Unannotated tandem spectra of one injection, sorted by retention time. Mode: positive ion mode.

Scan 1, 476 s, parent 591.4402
m/e,RelativeIntensity
411.372,100
412.376,36
413.379,5
589.443,51

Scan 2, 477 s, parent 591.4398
m/e,RelativeIntensity
411.372,100
412.376,34
413.378,5
429.382,4
589.442,71
591.448,5

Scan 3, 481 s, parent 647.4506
m/e,RelativeIntensity
337.112,100
338.115,12
386.385,13
387.391,6
644.452,5
645.417,5
645.458,6
647.452,56

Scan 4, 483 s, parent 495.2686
m/e,RelativeIntensity
89.061,18
133.089,14
177.114,5
220.940,4
269.147,4
283.181,4
288.932,5
365.199,10
383.139,10
385.153,10
439.205,24
440.211,8
441.221,34
442.220,7
492.347,8
493.340,100
495.269,94

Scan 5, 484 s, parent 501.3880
m/e,RelativeIntensity
261.117,1
442.225,1
443.224,1
498.288,2
498.444,1
499.365,2
501.388,100

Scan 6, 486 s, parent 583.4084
m/e,RelativeIntensity
117.093,1
175.138,1
267.162,1
580.395,1
581.398,1
583.408,100

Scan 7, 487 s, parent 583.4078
m/e,RelativeIntensity
117.093,1
175.136,1
267.162,1
313.205,1
580.399,1
580.901,1
581.400,1
583.408,100

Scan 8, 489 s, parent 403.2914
m/e,RelativeIntensity
400.318,12
400.376,4
403.290,100

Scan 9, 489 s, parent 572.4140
m/e,RelativeIntensity
117.092,50
167.074,45
175.137,25
233.182,16
261.115,58
331.215,19
337.112,100
338.120,20
365.147,35
369.365,21
371.251,14
389.259,34
412.403,45
447.303,37
483.439,17
505.343,27
556.455,16
563.395,17
569.414,93
569.476,21
570.416,46
570.475,14

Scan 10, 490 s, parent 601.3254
m/e,RelativeIntensity
177.032,3
179.072,15
259.040,19
315.104,42
316.107,6
427.194,2
443.191,5
445.209,2
471.186,11
472.190,2
489.198,2
499.255,12
500.259,3
501.269,5
527.249,15
528.253,5
545.261,17
546.266,5
599.423,2
601.325,100

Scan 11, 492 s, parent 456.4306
m/e,RelativeIntensity
81.071,14
95.088,13
107.088,10
109.103,13
121.103,10
123.120,14
133.105,9
147.120,16
149.134,11
151.152,8
161.135,16
175.151,9
199.027,12
215.184,10
243.215,8
369.359,43
370.361,16
409.393,19
427.403,35
428.404,8
454.410,13
456.430,100

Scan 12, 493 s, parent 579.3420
m/e,RelativeIntensity
152.997,7
162.982,10
180.993,50
199.004,8
216.994,10
219.010,9
235.005,42
236.009,4
237.057,7
244.989,20
263.001,100
264.004,12
281.010,6
291.070,5
319.064,17
375.127,5
393.135,5
449.203,8

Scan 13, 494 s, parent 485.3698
m/e,RelativeIntensity
133.089,2
320.910,2
443.322,2
464.403,5
466.404,2
482.289,9
482.410,13
483.282,4
483.401,13
485.368,100

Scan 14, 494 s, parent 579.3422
m/e,RelativeIntensity
152.998,9
162.982,8
180.993,52
199.005,8
216.994,8
219.009,9
235.005,37
237.057,8
244.989,17
263.000,100
264.004,10
281.012,4
291.067,4
293.119,5
319.064,15
337.075,4
375.128,6
393.141,6
449.203,7

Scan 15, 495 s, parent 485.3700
m/e,RelativeIntensity
109.105,1
444.327,2
465.399,1
466.399,1
482.294,3
482.343,2
482.381,2
482.414,5
483.309,2
483.404,9
485.370,100

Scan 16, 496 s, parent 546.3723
m/e,RelativeIntensity
101.062,3
142.088,2
154.091,3
158.121,11
172.099,2
233.082,3
325.215,3
337.111,35
338.121,5
386.387,5
510.428,4
528.437,3
529.463,2
543.357,6
543.397,9
543.469,3
544.022,3
544.364,5
544.392,6
544.482,10
544.686,2
546.370,100

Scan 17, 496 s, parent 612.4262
m/e,RelativeIntensity
104.108,1
117.094,1
175.135,1
195.070,1
259.036,1
267.165,1
317.183,1
337.106,1
553.374,1
563.394,1
609.348,2
609.420,4
609.492,1
609.859,2
609.923,2
610.434,2
610.502,1
612.429,100

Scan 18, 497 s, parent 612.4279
m/e,RelativeIntensity
95.087,1
117.094,1
175.139,1
233.178,1
259.038,1
267.161,1
269.143,1
315.103,1
317.179,1
337.111,1
431.117,1
553.370,1
561.252,1
609.429,3
609.856,1
609.924,1
610.434,1
610.510,1
610.908,1
612.429,100

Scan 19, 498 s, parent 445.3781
m/e,RelativeIntensity
95.089,5
97.103,5
109.102,7
135.118,7
145.102,6
165.096,7
179.069,9
191.112,5
205.196,6
257.197,6
315.104,7
389.178,13
393.356,7
411.372,6
429.376,6
442.336,15
443.343,100

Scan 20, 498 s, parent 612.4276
m/e,RelativeIntensity
117.095,1
315.104,1
389.261,1
505.348,1
609.351,1
609.423,2
609.486,1
609.919,1
610.440,1
612.428,100

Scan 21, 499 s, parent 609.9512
m/e,RelativeIntensity
117.092,86
175.136,75
186.127,26
215.129,42
233.083,23
265.128,36
331.218,33
389.261,42
447.299,72
505.343,45
563.385,45
607.430,100
607.518,27
608.376,38
608.423,47

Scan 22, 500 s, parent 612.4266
m/e,RelativeIntensity
117.092,1
269.142,1
315.104,1
389.256,1
609.352,1
609.425,1
610.415,1
612.427,100

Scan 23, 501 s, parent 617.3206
m/e,RelativeIntensity
179.071,12
259.038,16
269.141,24
275.036,10
315.105,38
331.099,7
333.113,6
389.179,14
393.974,9
413.981,6
455.997,9
476.002,8
477.999,18
540.017,42
543.246,6
558.030,13
561.253,11
613.439,9
613.932,42
614.437,23
615.448,12
617.320,100

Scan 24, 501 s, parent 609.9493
m/e,RelativeIntensity
117.093,86
175.138,70
209.061,27
233.179,47
267.161,33
313.199,41
331.218,46
371.250,26
389.258,56
429.288,23
447.302,84
505.346,73
563.392,44
564.389,26
606.413,81
606.915,73
607.425,100
608.440,60

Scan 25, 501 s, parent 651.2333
m/e,RelativeIntensity
337.111,100
338.115,26
648.440,18
648.483,11
648.940,12
649.445,10

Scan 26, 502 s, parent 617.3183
m/e,RelativeIntensity
179.069,13
259.040,11
269.142,20
315.103,26
331.098,9
386.386,31
389.175,14
393.978,13
413.982,13
415.981,9
455.996,15
476.002,20
477.997,25
527.471,11
540.018,88
558.030,27
561.252,12
613.434,18
613.933,100
614.435,41
615.454,25
617.319,100

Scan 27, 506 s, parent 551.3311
m/e,RelativeIntensity
133.090,4
337.113,5
338.115,5
339.116,4
371.097,3
449.256,7
450.268,3
451.270,9
477.258,9
478.252,5
495.270,9
530.461,3
548.391,6
548.451,11
549.314,11
549.377,7
549.419,8
549.463,5
551.329,100

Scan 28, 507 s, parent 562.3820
m/e,RelativeIntensity
101.060,4
120.969,2
133.087,3
172.137,7
559.136,3
559.428,54
559.866,2
560.142,4
560.435,29
560.873,3
562.383,100

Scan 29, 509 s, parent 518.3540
m/e,RelativeIntensity
133.088,3
233.080,2
515.402,45
516.360,15
516.407,23
518.354,100

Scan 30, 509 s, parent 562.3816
m/e,RelativeIntensity
89.062,3
101.062,4
133.092,1
144.079,1
154.126,1
164.009,1
166.094,1
172.135,3
173.141,2
177.118,1
207.139,1
251.129,1
309.285,3
411.370,2
515.321,1
559.143,1
559.323,1
559.374,3
559.431,7
560.385,6
560.435,5
562.382,100

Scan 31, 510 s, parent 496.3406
m/e,RelativeIntensity
81.070,2
105.073,2
158.966,4
165.105,6
209.205,2
261.114,4
289.168,2
313.280,2
377.219,3
402.855,3
437.403,2
478.406,4
493.354,4
493.423,4
493.479,2
494.360,2
494.413,4
494.448,3
494.582,2
496.341,100

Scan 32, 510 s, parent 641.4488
m/e,RelativeIntensity
117.091,1
175.133,1
233.176,1
305.159,1
325.204,2
337.111,2
638.441,1
638.526,1
638.930,1
639.425,2
641.448,100

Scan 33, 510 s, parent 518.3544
m/e,RelativeIntensity
89.063,2
133.087,3
177.115,2
209.078,1
309.280,2
310.292,1
325.204,1
350.386,3
515.346,5
515.401,10
515.505,2
516.355,29
516.506,2
518.354,100

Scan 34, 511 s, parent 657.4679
m/e,RelativeIntensity
261.115,2
311.292,2
337.113,2
338.110,2
386.384,2
653.939,2
654.392,2
654.459,3
655.107,2
655.389,2
655.477,5
655.940,2
657.465,100

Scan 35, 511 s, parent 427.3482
m/e,RelativeIntensity
158.966,7
163.152,4
360.863,5
371.371,5
424.495,19
425.304,6
425.341,5
425.498,8
427.349,100

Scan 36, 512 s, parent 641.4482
m/e,RelativeIntensity
117.092,1
305.165,1
325.202,1
337.110,1
447.299,1
638.430,1
639.434,1
639.514,1
641.448,100

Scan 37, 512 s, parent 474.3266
m/e,RelativeIntensity
261.115,11
337.103,9
471.308,5
471.375,22
472.255,5
472.378,11
472.455,6
474.325,100

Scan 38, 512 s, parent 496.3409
m/e,RelativeIntensity
90.978,2
97.101,2
133.090,5
158.968,4
226.956,2
261.115,5
313.278,3
333.199,2
478.424,2
493.362,4
493.423,3
494.342,4
494.442,5
494.580,2
496.340,100

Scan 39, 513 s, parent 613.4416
m/e,RelativeIntensity
166.126,13
167.131,3
317.182,5
327.238,3
386.390,9
387.396,3
545.347,7
561.377,6
561.869,8
609.915,3
610.359,11
610.426,9
610.535,21
611.415,45
611.533,16
611.917,23
613.439,100

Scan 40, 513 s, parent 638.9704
m/e,RelativeIntensity
117.093,100
118.098,22
157.107,20
157.125,20
175.134,46
233.180,27
313.205,42
325.203,54
331.217,36
337.114,52
389.259,60
447.302,80
448.310,21
487.335,19
505.342,46
563.381,31
635.441,29
636.429,48
636.510,31
637.419,45
637.457,49

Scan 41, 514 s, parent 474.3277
m/e,RelativeIntensity
195.103,4
261.119,4
337.105,7
471.312,5
471.381,8
471.454,9
471.816,5
472.378,8
474.328,100

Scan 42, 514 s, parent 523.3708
m/e,RelativeIntensity
209.082,4
211.096,6
267.119,2
270.322,3
313.285,3
350.387,8
351.381,2
508.456,3
520.373,3
520.449,2
521.267,2
521.352,31
521.460,8
523.371,100

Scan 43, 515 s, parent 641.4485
m/e,RelativeIntensity
117.094,1
175.135,1
389.260,1
447.302,1
571.410,1
641.448,100

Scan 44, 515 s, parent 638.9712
m/e,RelativeIntensity
117.093,100
157.107,42
175.134,88
233.178,32
313.204,46
325.206,66
331.213,31
337.109,34
389.260,67
447.301,73
505.344,65
563.388,67
571.406,82
572.414,25
621.435,49
635.438,49
636.435,30
636.521,30
637.416,60

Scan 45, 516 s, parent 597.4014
m/e,RelativeIntensity
87.044,2
175.136,1
203.131,1
261.138,3
337.115,1
386.394,2
447.300,2
545.374,1
574.398,6
574.900,7
575.401,3
576.411,1
594.338,1
594.399,2
594.459,2
595.322,1
595.403,4
595.879,1
597.403,100

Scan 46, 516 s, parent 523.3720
m/e,RelativeIntensity
211.103,4
270.322,3
350.384,12
368.399,4
506.444,3
520.332,3
520.456,4
521.264,3
521.355,66
521.457,13
523.369,100

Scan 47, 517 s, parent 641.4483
m/e,RelativeIntensity
117.092,1
175.135,1
325.203,1
337.110,1
389.262,1
447.301,1
505.344,1
563.386,1
571.408,1
639.427,1
641.449,100

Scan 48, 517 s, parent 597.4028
m/e,RelativeIntensity
259.122,1
261.137,4
283.157,1
386.382,3
574.399,7
574.902,4
575.404,2
594.405,2
595.306,1
595.364,5
595.431,3
597.403,100

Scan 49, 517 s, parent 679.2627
m/e,RelativeIntensity
337.111,53
338.115,10
365.142,100
366.146,27
641.444,7
641.948,9
642.452,5
676.475,5
677.393,6
677.460,43

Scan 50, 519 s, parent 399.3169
m/e,RelativeIntensity
397.305,4
399.316,100

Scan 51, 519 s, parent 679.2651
m/e,RelativeIntensity
337.111,51
338.117,7
365.143,100
366.145,29
641.948,6
677.458,30

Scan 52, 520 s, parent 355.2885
m/e,RelativeIntensity
353.231,4
355.288,100

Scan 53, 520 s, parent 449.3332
m/e,RelativeIntensity
446.406,4
447.296,4
447.329,5
447.440,4
449.332,100

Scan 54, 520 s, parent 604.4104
m/e,RelativeIntensity
101.059,3
135.122,2
261.116,4
262.120,2
337.114,3
365.143,21
366.144,4
386.385,2
479.272,2
601.366,2
601.459,7
601.914,2
602.457,6
604.412,100

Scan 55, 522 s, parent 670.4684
m/e,RelativeIntensity
117.092,1
226.957,1
337.111,2
338.114,1
355.285,1
365.144,1
366.154,1
389.257,1
447.305,1
526.523,1
667.401,2
667.458,3
667.518,3
667.897,1
668.390,1
668.451,2
668.525,2
670.469,100

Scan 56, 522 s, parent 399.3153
m/e,RelativeIntensity
109.103,9
261.115,6
397.298,5
399.315,100

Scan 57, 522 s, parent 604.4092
m/e,RelativeIntensity
101.058,2
261.114,3
337.108,3
365.142,15
366.140,4
386.382,1
428.243,3
601.362,2
601.441,6
602.412,4
602.465,6
604.412,100

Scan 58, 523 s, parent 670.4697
m/e,RelativeIntensity
117.094,1
175.135,1
505.346,1
667.438,1
667.520,1
667.905,1
668.451,1
668.544,1
670.469,100

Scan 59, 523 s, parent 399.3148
m/e,RelativeIntensity
107.088,5
135.118,4
397.301,4
397.333,5
399.316,100

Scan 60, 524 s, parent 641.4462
m/e,RelativeIntensity
305.163,7
325.206,16
326.203,3
337.113,16
571.409,13
572.405,3
590.389,5
590.900,4
591.402,3
598.421,3
638.430,9
638.527,4
638.935,6
639.442,10
639.517,4
641.447,100

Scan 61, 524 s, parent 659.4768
m/e,RelativeIntensity
117.093,91
133.086,30
157.105,29
175.135,44
233.179,82
305.164,48
313.206,39
331.218,35
389.256,90
447.300,64
505.339,35
563.385,31
564.385,24
621.426,42
626.408,33
656.456,88
656.548,24
656.956,39
657.369,30
657.493,100
657.934,28
659.479,64

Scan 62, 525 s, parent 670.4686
m/e,RelativeIntensity
117.092,1
175.135,1
389.258,1
447.302,1
505.340,1
563.385,1
667.451,1
670.469,100

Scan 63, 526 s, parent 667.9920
m/e,RelativeIntensity
117.092,18
175.137,12
186.126,7
233.179,7
312.293,7
313.205,5
389.261,7
447.300,8
505.344,11
506.505,4
524.513,100
525.517,38
526.524,7
563.392,4
621.430,7
665.437,6
665.521,4
666.461,6

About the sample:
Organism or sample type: Homo sapiens
MS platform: impact
This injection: extract: methanol-water (1:1); method: C18 reverse phase, positive ESI, Bruker Maxis Impact; material: feces; clinical group: healthy
Data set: SEED Grants - - Fecal
Tags: GNPS, SEED Grants, Metabolomics, Fecal
